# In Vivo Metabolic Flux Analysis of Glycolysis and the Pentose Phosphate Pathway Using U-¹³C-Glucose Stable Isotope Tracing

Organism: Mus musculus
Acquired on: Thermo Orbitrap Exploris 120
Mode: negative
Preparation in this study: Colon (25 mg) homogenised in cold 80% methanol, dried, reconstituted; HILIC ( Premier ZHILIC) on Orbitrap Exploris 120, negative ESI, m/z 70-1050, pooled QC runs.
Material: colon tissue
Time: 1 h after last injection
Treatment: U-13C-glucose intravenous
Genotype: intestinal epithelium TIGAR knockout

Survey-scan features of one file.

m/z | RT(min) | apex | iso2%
581.921 | 7.22 | 2.3e5 | -
543.953 | 7.23 | 8.7e5 | -
463.987 | 7.23 | 5.5e5 | -
96.970 | 7.23 | 2.8e5 | -
78.959 | 7.23 | 7.4e5 | -
115.004 | 7.23 | 5.0e5 | -
192.911 | 7.23 | 4.0e5 | -
565.947 | 7.23 | 2.3e5 | -
271.473 | 7.24 | 5.9e5 | -
134.047 | 7.24 | 2.4e5 | -
604.976 | 7.24 | 2.2e5 | -
265.148 | 7.24 | 3.1e5 | -
581.909 | 7.24 | 2.4e5 | -
559.940 | 7.25 | 4.3e5 | -
523.989 | 7.25 | 2.3e5 | -
236.953 | 7.25 | 2.2e5 | -
195.906 | 7.25 | 1.1e6 | 3
442.017 | 7.25 | 6.2e5 | -
115.004 | 7.25 | 4.8e5 | -
177.903 | 7.25 | 2.1e5 | -
112.052 | 7.26 | 6.5e5 | -
565.935 | 7.26 | 4.3e5 | -
172.958 | 7.26 | 4.5e5 | -
663.912 | 7.26 | 2.1e5 | -
625.956 | 7.26 | 2.1e5 | -
115.004 | 7.27 | 4.5e5 | -
134.018 | 7.28 | 2.2e5 | -
78.959 | 7.28 | 5.9e5 | -
85.004 | 7.29 | 2.4e5 | -
166.984 | 7.29 | 2.5e5 | -
176.895 | 7.30 | 2.8e5 | -
166.984 | 7.31 | 2.2e5 | -
112.052 | 7.32 | 5.2e5 | -
201.026 | 7.33 | 1.3e6 | -
195.906 | 7.33 | 9.6e5 | -
172.958 | 7.33 | 5.9e5 | -
168.989 | 7.35 | 3.0e5 | -
117.929 | 7.35 | 3.7e5 | -
179.056 | 7.35 | 2.3e5 | -
201.026 | 7.36 | 1.3e6 | -
172.958 | 7.36 | 6.6e5 | -
141.017 | 7.37 | 6.7e5 | -
168.989 | 7.37 | 2.9e5 | -
78.959 | 7.38 | 3.4e5 | -
111.009 | 7.39 | 2.6e5 | -
176.895 | 7.39 | 2.3e5 | -
172.958 | 7.41 | 7.3e5 | -
195.906 | 7.44 | 7.0e5 | -
117.929 | 7.45 | 3.3e5 | -
166.984 | 7.45 | 2.7e5 | -
78.959 | 7.46 | 2.6e5 | -
134.047 | 7.46 | 2.3e5 | -
141.017 | 7.46 | 7.9e5 | -
172.958 | 7.46 | 7.6e5 | -
154.947 | 7.47 | 1.2e6 | -
232.925 | 7.47 | 3.5e5 | -
201.025 | 7.47 | 1.4e6 | -
192.911 | 7.47 | 2.5e5 | -
191.020 | 7.48 | 4.0e5 | -
195.906 | 7.49 | 6.5e5 | -
168.989 | 7.49 | 3.1e5 | -
154.947 | 7.49 | 1.1e6 | -
172.958 | 7.50 | 7.8e5 | -
172.958 | 7.53 | 7.6e5 | -
201.026 | 7.54 | 1.4e6 | -
195.906 | 7.54 | 6.6e5 | -
168.989 | 7.55 | 3.1e5 | -
134.895 | 7.55 | 2.1e5 | -
196.994 | 7.56 | 3.9e5 | -
117.929 | 7.57 | 3.6e5 | -
154.947 | 7.57 | 1.1e6 | -
141.017 | 7.58 | 8.7e5 | -
172.958 | 7.59 | 7.9e5 | -
117.929 | 7.59 | 3.5e5 | -
201.025 | 7.60 | 1.5e6 | -
141.017 | 7.60 | 8.3e5 | -
133.014 | 7.60 | 5.3e5 | -
141.017 | 7.61 | 8.5e5 | -
117.929 | 7.61 | 3.3e5 | -
191.020 | 7.61 | 2.8e5 | -
201.026 | 7.63 | 1.4e6 | -
192.911 | 7.63 | 2.1e5 | -
191.020 | 7.65 | 2.6e5 | -
168.989 | 7.66 | 2.9e5 | -
217.003 | 7.67 | 6.7e5 | -
195.906 | 7.67 | 6.1e5 | -
134.895 | 7.67 | 2.1e5 | -
117.929 | 7.67 | 3.3e5 | -
195.906 | 7.69 | 5.8e5 | -
168.989 | 7.69 | 3.1e5 | -
141.017 | 7.71 | 8.5e5 | -
191.020 | 7.72 | 2.7e5 | -
203.023 | 7.72 | 2.3e5 | -
134.895 | 7.72 | 2.2e5 | -
117.929 | 7.73 | 3.3e5 | -
172.958 | 7.74 | 7.1e5 | -
168.989 | 7.76 | 3.2e5 | -
172.958 | 7.76 | 6.9e5 | -
202.079 | 7.79 | 2.1e5 | -
141.017 | 7.81 | 8.2e5 | -
172.958 | 7.81 | 6.9e5 | -
195.906 | 7.81 | 5.6e5 | -
117.929 | 7.81 | 3.3e5 | -
360.971 | 7.81 | 3.0e5 | -
201.026 | 7.83 | 1.4e6 | -
338.989 | 7.84 | 7.5e5 | -
117.929 | 7.84 | 3.2e5 | -
168.989 | 7.84 | 3.2e5 | -
134.047 | 7.85 | 2.4e5 | -
195.906 | 7.86 | 5.2e5 | -
201.026 | 7.87 | 1.5e6 | -
154.947 | 7.88 | 9.5e5 | -
192.911 | 7.88 | 2.1e5 | -
168.989 | 7.89 | 3.2e5 | -
341.999 | 7.92 | 3.5e5 | -
168.989 | 7.93 | 3.5e5 | -
154.947 | 7.95 | 9.9e5 | -
168.989 | 7.96 | 3.2e5 | -
195.906 | 7.96 | 5.0e5 | -
134.895 | 7.97 | 2.1e5 | -
141.017 | 7.97 | 8.6e5 | -
117.929 | 7.98 | 3.4e5 | -
146.966 | 7.98 | 2.2e5 | -
141.017 | 8.00 | 8.4e5 | -
141.017 | 8.01 | 8.4e5 | -
146.966 | 8.01 | 2.2e5 | -
168.989 | 8.02 | 3.4e5 | -
146.966 | 8.03 | 2.3e5 | -
201.026 | 8.03 | 1.4e6 | -
172.958 | 8.06 | 7.0e5 | -
117.929 | 8.07 | 3.2e5 | -
141.017 | 8.08 | 8.6e5 | -
112.052 | 8.08 | 6.5e5 | -
168.989 | 8.08 | 3.4e5 | -
117.929 | 8.09 | 3.0e5 | -
168.989 | 8.11 | 3.6e5 | -
117.929 | 8.11 | 3.0e5 | -
146.966 | 8.12 | 2.7e5 | -
195.906 | 8.14 | 4.4e5 | -
141.017 | 8.15 | 8.7e5 | -
172.958 | 8.15 | 6.8e5 | -
146.966 | 8.16 | 2.7e5 | -
168.989 | 8.17 | 3.5e5 | -
116.972 | 8.17 | 2.4e5 | -
112.052 | 8.18 | 6.2e5 | -
195.906 | 8.19 | 3.7e5 | -
117.929 | 8.19 | 3.0e5 | -
141.017 | 8.21 | 8.0e5 | -
196.994 | 8.22 | 3.8e5 | -
201.026 | 8.23 | 1.3e6 | -
154.947 | 8.23 | 8.9e5 | -
141.017 | 8.23 | 8.2e5 | -
217.003 | 8.24 | 5.7e5 | -
154.947 | 8.24 | 8.8e5 | -
168.989 | 8.24 | 3.6e5 | -
146.966 | 8.24 | 2.9e5 | -
85.004 | 8.25 | 2.1e5 | -
154.947 | 8.28 | 8.7e5 | -
146.966 | 8.28 | 3.3e5 | -
117.929 | 8.28 | 3.0e5 | -
196.994 | 8.32 | 3.6e5 | -
141.017 | 8.33 | 8.0e5 | -
168.989 | 8.33 | 3.7e5 | -
85.004 | 8.33 | 2.3e5 | -
141.017 | 8.35 | 7.7e5 | -
154.947 | 8.36 | 8.9e5 | -
117.929 | 8.37 | 2.9e5 | -
117.929 | 8.40 | 2.9e5 | -
141.017 | 8.40 | 7.7e5 | -
146.966 | 8.40 | 3.9e5 | -
117.929 | 8.44 | 2.8e5 | -
141.017 | 8.45 | 7.2e5 | -
117.929 | 8.48 | 2.9e5 | -
154.947 | 8.48 | 8.7e5 | -
168.989 | 8.48 | 4.3e5 | -
236.992 | 8.48 | 3.3e5 | -
168.989 | 8.51 | 4.2e5 | -
116.972 | 8.51 | 2.1e5 | -
196.994 | 8.52 | 3.6e5 | -
195.906 | 8.52 | 2.8e5 | -
112.052 | 8.57 | 6.8e5 | -
117.929 | 8.59 | 2.7e5 | -
117.929 | 8.61 | 3.1e5 | -
141.017 | 8.62 | 6.3e5 | -
141.017 | 8.64 | 6.0e5 | -
168.989 | 8.64 | 4.7e5 | -
117.929 | 8.65 | 3.0e5 | -
117.929 | 8.67 | 2.8e5 | -
196.995 | 8.68 | 3.7e5 | -
141.017 | 8.69 | 6.1e5 | -
168.989 | 8.69 | 4.5e5 | -
196.994 | 8.71 | 3.4e5 | -
117.929 | 8.71 | 2.9e5 | -
119.947 | 8.73 | 2.1e5 | -
141.017 | 8.74 | 5.4e5 | -
117.929 | 8.74 | 3.1e5 | -
168.989 | 8.75 | 4.7e5 | -
154.947 | 8.76 | 8.2e5 | -
196.994 | 8.76 | 3.6e5 | -
85.004 | 8.76 | 2.7e5 | -
